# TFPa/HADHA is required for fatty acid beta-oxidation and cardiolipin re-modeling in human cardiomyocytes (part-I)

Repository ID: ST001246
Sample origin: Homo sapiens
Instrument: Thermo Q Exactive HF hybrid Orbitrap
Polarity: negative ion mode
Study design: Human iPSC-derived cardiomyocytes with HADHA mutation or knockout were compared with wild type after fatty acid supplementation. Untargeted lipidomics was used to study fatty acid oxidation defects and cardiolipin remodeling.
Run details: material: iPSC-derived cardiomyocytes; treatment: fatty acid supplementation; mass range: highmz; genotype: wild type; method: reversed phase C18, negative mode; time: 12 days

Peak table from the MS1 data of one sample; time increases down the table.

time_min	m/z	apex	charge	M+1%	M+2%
4.62	1888.9256	1.8e4	1	153	-
4.62	1835.9125	6.5e4	1	78	-
4.62	1463.9305	2.5e4	-	-	-
4.62	1860.9068	2.3e4	-	-	-
4.62	1445.1114	2.3e4	-	-	-
4.62	1920.4190	2.1e4	-	-	-
4.63	1835.4113	6.0e4	1	113	-
4.63	1818.9154	5.3e4	-	-	-
4.63	1801.4135	5.1e4	2	199	-
4.63	1425.6073	5.0e4	2	147	-
4.63	1828.9053	4.1e4	1	72	-
4.63	1796.9022	3.8e4	-	-	-
4.63	1779.9159	3.7e4	1	40	-
4.63	1876.9090	2.8e4	-	-	-
4.63	1866.4016	2.7e4	1	114	-
4.63	1457.1424	2.4e4	2	171	-
4.63	1788.4165	2.2e4	-	-	-
4.63	1450.6331	1.7e4	-	-	-
4.63	1807.9025	1.6e4	-	-	-
4.63	1804.4081	8.2e4	-	-	-
4.63	1878.9207	6.0e4	1	118	81
4.63	1828.4044	5.0e4	1	90	-
4.63	1806.4033	4.3e4	-	-	-
4.63	1427.1170	4.3e4	1	31	-
4.63	1872.4187	3.7e4	2	118	-
4.63	1831.4051	3.4e4	1	103	66
4.63	1464.3661	3.1e4	1	98	-
4.63	1884.9167	3.1e4	-	-	-
4.63	1774.9021	3.0e4	-	-	-
4.63	1813.4071	2.9e4	1	54	-
4.63	1848.4048	2.8e4	2	128	-
4.63	1883.4112	2.6e4	-	-	-
4.63	1912.9145	2.1e4	2	120	-
4.63	1914.4097	1.8e4	-	-	-
4.63	1908.8991	1.6e4	-	-	-
4.63	1922.4089	1.3e4	-	-	-
4.63	1391.1144	2.1e4	-	-	-
4.63	1906.4087	1.5e4	1	95	-
4.63	1712.8634	1.3e4	2	135	-
4.64	1776.8919	2.7e4	2	193	-
